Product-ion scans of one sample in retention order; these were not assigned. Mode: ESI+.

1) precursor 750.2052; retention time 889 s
748.527:25 747.532:53 732.596:22 698.101:39 602.857:25 552.325:25 466.166:25 326.837:49 241.055:64 155.179:100

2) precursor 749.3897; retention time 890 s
747.392:74 731.804:30 697.961:45 688.930:29 602.690:27 466.374:28 380.240:37 326.836:83 240.844:76 155.061:100

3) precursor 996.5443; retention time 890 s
980.356:28 979.305:100 961.240:23 893.230:50 875.131:18 789.311:25 703.279:22 617.235:19 603.279:15 531.227:15

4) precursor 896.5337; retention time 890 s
880.242:30 879.275:100 861.166:18 793.212:34 775.294:15 689.297:19 603.253:26 535.254:15 517.130:22 431.203:13

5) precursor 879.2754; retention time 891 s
861.335:58 793.317:100 775.264:37 689.275:39 621.146:23 603.167:54 535.210:39 517.190:52 449.130:28 431.227:23

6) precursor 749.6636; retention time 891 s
747.415:57 698.024:47 688.816:30 645.669:27 602.314:25 498.822:23 368.405:100 326.883:63 241.063:74 155.076:92

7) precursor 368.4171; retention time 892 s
352.382:12 351.436:97 350.395:100 333.413:97 315.376:34 221.235:11 219.259:10 193.176:12 179.232:9 139.166:9

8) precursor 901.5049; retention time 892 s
882.287:37 881.251:100 863.316:14 797.497:22 795.211:21 711.352:16 643.390:14 625.326:16 557.320:14 539.269:13

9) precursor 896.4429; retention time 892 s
880.386:36 879.198:100 861.324:22 793.280:36 775.224:15 689.165:19 603.177:24 535.137:16 517.265:26 449.202:17

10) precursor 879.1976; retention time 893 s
861.219:64 793.322:100 775.183:46 689.283:31 621.264:30 603.216:64 535.211:38 517.222:43 449.199:24 431.281:29

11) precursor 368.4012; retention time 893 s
351.345:100 299.196:4 223.192:5 219.274:7 199.088:6 179.227:11 149.098:4 125.109:7 109.044:5 97.100:16

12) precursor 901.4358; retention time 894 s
882.340:23 881.277:100 863.382:15 815.540:11 797.447:14 795.348:23 711.392:10 691.268:10 643.353:11 605.271:11

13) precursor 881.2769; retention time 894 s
863.425:67 795.206:100 794.394:23 777.393:40 691.387:31 604.709:42 603.816:26 537.347:25 519.252:34 518.156:35

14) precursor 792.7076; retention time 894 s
775.409:10 773.526:8 670.867:8 498.818:7 408.452:20 407.495:100 406.450:96 345.153:7 327.110:10 241.074:11

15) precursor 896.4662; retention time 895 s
880.280:33 879.281:100 861.308:18 793.333:29 775.288:14 689.274:15 603.255:22 535.212:16 517.277:23 449.224:14

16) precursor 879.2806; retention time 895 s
861.131:81 793.311:100 775.210:53 689.243:55 603.256:74 535.180:37 517.314:54 449.296:35 431.223:25 345.169:22

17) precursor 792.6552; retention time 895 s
775.576:7 773.473:8 670.997:7 412.752:7 408.441:17 407.430:100 406.417:83 345.262:7 326.820:15 240.858:16

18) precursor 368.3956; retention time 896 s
352.430:7 351.352:93 350.384:100 333.413:54 315.338:19 249.206:5 221.249:7 217.233:4 207.163:6 179.226:8

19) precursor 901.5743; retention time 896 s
882.380:100 881.472:32 815.428:34 797.436:42 729.278:29 711.424:47 643.375:30 625.354:34 557.386:33 539.383:40

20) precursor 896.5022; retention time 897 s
880.212:30 879.254:100 861.232:17 793.244:31 775.320:14 689.240:18 603.262:22 535.197:14 517.150:23 449.198:14

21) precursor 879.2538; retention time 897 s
861.304:83 793.170:100 775.186:48 689.226:47 603.262:61 535.264:39 517.243:52 449.279:39 431.339:24 345.102:24

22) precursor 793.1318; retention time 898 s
741.304:29 689.221:24 552.218:28 466.322:28 431.235:29 408.422:49 407.451:100 406.393:83 326.886:56 240.869:58

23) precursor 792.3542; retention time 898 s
756.726:8 740.856:8 670.854:8 584.925:9 412.910:8 408.478:14 407.470:100 406.429:86 326.972:14 240.849:19

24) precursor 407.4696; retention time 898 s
360.419:100

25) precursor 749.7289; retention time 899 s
747.578:56 732.772:20 731.552:16 730.621:25 698.211:18 406.437:19 368.456:100 366.399:23 240.931:30 155.147:41

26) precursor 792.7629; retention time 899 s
757.021:18 741.087:18 688.689:9 670.990:11 552.352:11 408.480:20 407.457:100 406.436:77 326.795:24 240.913:23

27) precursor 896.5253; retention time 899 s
880.271:34 879.191:100 861.142:20 793.302:34 775.193:12 689.303:19 603.332:24 535.200:18 517.257:23 449.230:15

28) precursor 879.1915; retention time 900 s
861.201:83 793.266:100 775.192:47 689.110:65 621.139:39 603.293:78 535.296:48 517.262:76 449.215:42 431.275:31

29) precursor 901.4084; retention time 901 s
882.389:40 881.222:100 863.383:14 815.536:12 797.491:17 795.421:19 729.514:12 711.526:11 625.385:14 539.355:12

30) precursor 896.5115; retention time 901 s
880.344:31 879.236:100 861.263:19 793.263:33 775.309:17 689.297:18 603.234:24 535.174:16 517.215:25 449.222:14

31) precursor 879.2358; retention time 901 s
861.325:58 793.275:100 775.233:48 689.169:54 621.250:24 603.231:64 535.224:41 517.256:52 449.166:31 431.216:25

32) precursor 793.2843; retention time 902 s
756.968:35 731.672:40 670.958:36 466.239:34 408.340:40 407.419:73 406.421:51 345.136:37 326.844:79 240.848:100

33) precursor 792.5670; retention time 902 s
757.012:9 741.035:7 552.424:11 498.938:10 431.209:9 408.502:14 407.425:100 406.419:74 326.980:14 240.871:22

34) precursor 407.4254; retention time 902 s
363.307:3 362.593:10 361.531:91 360.477:100

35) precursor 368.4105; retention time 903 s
352.409:8 334.410:14 333.349:100 277.307:7 223.237:7 193.246:14 189.182:12 163.188:7 139.094:10 97.069:14

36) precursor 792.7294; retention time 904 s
741.677:10 740.673:11 688.569:10 552.374:9 412.801:9 408.460:13 407.473:100 406.418:71 326.818:21 240.811:28

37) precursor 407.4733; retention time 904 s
362.497:29 361.517:100 360.398:85 349.353:4 293.314:3 291.384:2 252.432:3

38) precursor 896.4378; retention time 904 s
880.393:43 879.226:100 861.288:26 793.237:36 689.214:18 603.302:25 535.126:16 517.194:31 449.147:16 431.199:15

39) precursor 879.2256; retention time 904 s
861.205:70 793.183:100 775.294:43 689.268:47 621.295:19 603.266:58 535.207:38 517.204:48 449.279:37 431.253:21

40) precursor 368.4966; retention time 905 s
351.346:61 350.357:100 333.377:47 277.283:4 235.274:5 221.217:4 207.161:5 203.257:6 121.109:3 83.062:5

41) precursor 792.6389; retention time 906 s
740.787:11 689.249:9 638.324:9 552.342:11 466.294:9 431.197:11 407.499:100 406.439:93 326.977:23 240.891:30

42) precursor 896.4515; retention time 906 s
880.241:34 879.162:100 861.220:21 793.198:36 775.269:16 689.308:19 603.206:23 535.197:16 517.177:26 449.229:15

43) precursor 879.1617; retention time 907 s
861.436:67 793.314:100 775.335:51 689.364:46 621.320:26 603.213:67 535.246:47 517.223:58 449.161:30 431.251:35

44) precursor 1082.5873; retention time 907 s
1066.295:35 1065.241:100 1047.389:46 979.411:49 789.227:33 703.267:32 617.174:35 603.188:33 517.217:30 431.204:28

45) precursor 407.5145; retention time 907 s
362.433:3 360.349:100

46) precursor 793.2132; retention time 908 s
741.102:49 689.432:30 602.897:30 552.350:34 466.356:29 408.453:44 406.423:53 345.190:30 326.984:55 240.927:100

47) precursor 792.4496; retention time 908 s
773.320:8 756.657:9 740.797:6 552.318:6 466.233:8 407.483:100 406.488:86 345.324:8 327.142:12 240.878:23

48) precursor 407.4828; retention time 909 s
360.433:100

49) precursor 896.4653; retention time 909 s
880.268:31 879.310:100 861.231:17 793.231:29 775.229:16 689.213:18 603.217:21 535.219:16 517.233:24 449.140:13

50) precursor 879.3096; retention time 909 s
862.420:23 861.266:80 793.310:100 775.290:47 689.148:45 603.140:65 535.151:32 517.174:83 449.327:34 345.280:28

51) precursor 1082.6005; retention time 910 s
1065.360:100 1047.178:39 979.243:58 875.234:30 789.270:37 703.281:30 617.211:34 603.201:33 531.151:33 517.229:31

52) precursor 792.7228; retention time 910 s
740.894:16 688.670:10 645.490:10 552.290:9 466.238:8 408.487:20 407.391:100 406.418:83 326.913:14 240.896:27

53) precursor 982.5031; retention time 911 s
966.240:34 965.239:100 947.276:25 879.257:44 775.293:21 689.116:35 621.246:24 603.192:37 535.116:24 517.180:34

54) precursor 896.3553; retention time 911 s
880.310:27 879.316:100 861.190:20 793.255:34 775.250:15 689.357:17 603.288:26 535.188:18 517.192:24 449.257:16

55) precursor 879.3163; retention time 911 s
861.347:55 794.180:40 793.191:100 775.370:56 689.316:52 603.205:75 535.338:48 517.209:58 449.215:47 431.146:39

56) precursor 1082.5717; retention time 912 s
1066.245:48 1065.269:100 1047.380:43 979.331:74 961.207:39 789.120:37 703.232:45 617.217:45 603.194:36 517.301:39

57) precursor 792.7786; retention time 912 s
688.714:10 670.954:8 498.789:8 408.486:25 407.430:99 406.490:100 380.251:8 345.168:7 326.846:23 240.978:25

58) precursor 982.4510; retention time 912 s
966.305:26 965.359:100 947.242:32 879.289:42 861.284:24 775.343:22 689.294:34 603.310:40 535.249:22 517.210:33

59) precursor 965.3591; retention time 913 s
947.264:78 879.240:100 861.224:35 775.360:49 689.237:50 621.234:41 603.298:62 517.280:50 449.279:26 431.218:30

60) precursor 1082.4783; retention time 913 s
1066.428:31 1065.278:100 1047.349:34 980.436:27 979.276:47 789.239:31 703.219:33 617.230:33 603.183:34 431.282:28

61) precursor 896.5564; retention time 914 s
880.330:29 879.261:100 861.348:23 793.317:41 775.401:16 689.170:17 603.177:23 535.172:15 517.190:25 449.245:15

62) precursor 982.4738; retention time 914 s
966.413:25 965.301:100 947.315:24 879.309:46 775.220:20 689.311:28 603.273:38 535.234:21 517.160:31 431.199:20

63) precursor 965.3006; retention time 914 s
947.260:98 879.297:100 861.271:55 775.242:45 689.397:65 621.369:39 603.235:62 517.280:48 431.207:34 345.251:39

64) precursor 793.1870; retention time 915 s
757.075:18 731.819:18 552.283:20 466.296:15 431.262:16 408.472:47 407.454:100 406.463:58 326.931:34 241.165:30

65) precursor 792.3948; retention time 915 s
775.137:5 757.220:5 688.958:5 498.744:5 466.188:5 408.427:14 407.441:97 406.496:100 326.912:10 240.996:11

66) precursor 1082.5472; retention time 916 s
1065.286:100 1047.287:39 979.197:55 875.201:29 789.324:27 703.156:31 617.134:39 603.182:27 517.198:25 431.199:24

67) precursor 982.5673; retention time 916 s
966.380:32 965.265:100 947.287:24 879.334:38 775.254:22 689.212:33 603.253:38 535.191:19 517.244:31 431.301:20

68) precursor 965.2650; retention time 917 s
947.287:48 879.267:100 861.300:45 775.253:42 689.356:57 621.337:27 603.267:50 517.286:32 449.278:23 431.196:40

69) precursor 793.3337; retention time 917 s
774.918:35 757.346:20 741.068:23 688.938:21 466.333:24 408.455:75 407.393:100 406.422:64 326.838:37 240.947:53

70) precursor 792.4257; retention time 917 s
774.688:4 773.563:5 757.089:4 741.050:3 584.917:4 517.466:4 407.426:100 406.402:76 326.841:6 241.099:5

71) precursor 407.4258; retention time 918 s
362.389:14 360.441:100

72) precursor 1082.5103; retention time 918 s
1066.319:26 1065.349:100 1047.428:47 980.339:26 979.307:66 789.225:28 703.225:38 617.265:44 603.283:37 517.275:33

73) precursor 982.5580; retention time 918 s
966.337:30 965.242:100 947.206:26 879.204:43 775.293:23 689.269:33 621.231:21 603.311:36 517.186:35 431.130:22

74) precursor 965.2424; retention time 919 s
947.263:75 879.284:100 861.165:32 775.263:51 689.208:65 621.244:30 603.261:58 535.205:30 517.286:35 345.309:22

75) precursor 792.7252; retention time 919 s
775.529:4 773.444:8 756.946:4 584.941:5 431.286:3 408.444:18 407.397:100 406.464:96 326.824:7 241.038:7

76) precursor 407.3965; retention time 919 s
360.366:100

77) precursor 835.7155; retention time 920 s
833.605:42 817.286:61 774.935:36 552.488:37 537.619:33 535.314:35 498.963:40 466.374:41 327.133:60 240.840:100

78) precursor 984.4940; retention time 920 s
966.280:38 965.295:100 947.268:20 879.254:34 775.342:16 689.256:23 621.248:16 603.280:27 535.260:16 517.200:23

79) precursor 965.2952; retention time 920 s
947.294:60 879.336:100 861.274:51 775.239:36 689.253:59 621.219:27 603.283:56 535.203:27 517.283:42 431.303:30

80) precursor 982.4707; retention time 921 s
966.317:26 965.348:100 947.246:27 879.252:48 861.230:22 775.289:27 689.317:37 621.250:26 603.310:44 517.222:33

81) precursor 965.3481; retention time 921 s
947.189:49 879.329:100 861.188:39 775.283:50 689.178:53 621.218:26 603.252:48 535.079:24 517.279:37 345.271:22

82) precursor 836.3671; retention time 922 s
671.091:37 602.789:36 585.123:30 552.373:31 498.842:29 449.199:48 431.160:31 345.216:33 326.798:96 240.916:100

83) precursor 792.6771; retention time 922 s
774.927:5 773.657:5 757.074:3 740.973:4 498.769:3 408.367:21 407.371:100 406.413:91 326.916:4 240.993:5

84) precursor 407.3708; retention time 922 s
360.427:100

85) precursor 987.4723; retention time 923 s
968.255:100 883.440:33 815.451:21 797.562:26 729.360:21 711.428:24 643.461:24 625.348:25 557.396:27 539.338:19

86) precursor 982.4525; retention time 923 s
966.368:28 965.345:100 947.214:28 879.288:44 775.275:22 689.261:40 621.200:22 603.316:36 535.227:21 517.219:31

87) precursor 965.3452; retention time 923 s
947.323:55 879.328:100 861.249:52 775.207:65 689.277:62 621.258:41 603.438:73 535.117:31 517.295:33 345.129:34

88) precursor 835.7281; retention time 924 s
774.830:29 670.882:33 638.441:33 602.963:32 552.295:36 498.864:34 431.260:40 412.930:44 326.832:100 240.938:93

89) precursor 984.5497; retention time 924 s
966.291:42 965.216:100 947.312:18 879.296:33 861.290:16 689.160:22 621.224:16 603.168:31 517.280:24 431.235:17

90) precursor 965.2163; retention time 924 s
947.315:60 879.253:100 861.326:48 775.342:42 689.241:68 603.200:64 535.136:36 517.288:46 449.314:26 431.304:26

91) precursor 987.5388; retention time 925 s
969.356:24 968.231:100 883.480:35 882.376:28 797.483:29 729.534:24 711.319:31 643.469:27 625.353:26 539.286:24

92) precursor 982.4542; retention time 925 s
966.288:27 965.274:100 947.257:26 879.222:44 775.269:20 689.253:32 603.328:39 535.286:19 517.205:28 431.183:21

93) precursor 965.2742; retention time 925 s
947.221:86 879.196:89 861.286:81 775.345:53 707.283:39 689.246:100 621.243:39 603.252:77 517.155:45 431.091:39

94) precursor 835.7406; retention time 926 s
833.578:48 784.212:42 724.285:43 638.351:50 584.950:50 552.156:43 499.034:67 431.223:44 327.098:98 241.012:100

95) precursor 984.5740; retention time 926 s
966.308:40 965.311:100 947.269:19 879.308:40 775.275:18 689.255:25 603.192:31 535.198:16 517.271:24 431.234:16

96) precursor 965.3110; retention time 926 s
947.319:66 879.271:100 861.303:51 775.272:39 689.082:48 621.271:26 603.298:55 535.260:24 517.320:36 431.185:27

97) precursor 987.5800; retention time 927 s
969.351:31 968.426:100 950.261:29 901.573:34 883.429:36 815.556:27 729.347:33 711.388:39 643.418:34 625.367:37

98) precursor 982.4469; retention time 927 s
966.321:29 965.288:100 947.359:30 879.313:52 775.249:22 689.240:37 603.259:42 535.143:27 517.249:37 431.241:22

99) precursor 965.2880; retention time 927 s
947.217:58 879.278:100 861.311:50 775.244:31 689.302:59 621.284:31 603.252:72 535.148:31 517.220:33 431.094:26

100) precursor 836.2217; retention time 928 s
688.626:33 645.686:37 602.947:33 552.332:43 535.261:43 431.320:36 413.006:44 345.275:39 327.062:100 240.829:90

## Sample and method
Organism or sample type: Natrarchaeobius chitinivorans
Mass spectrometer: LTQ XL
Setting: hypersaline lake isolate
Material: archaeal biomass lipid extract
Study: Lipidome of archaea From Hypersaline Lakes2
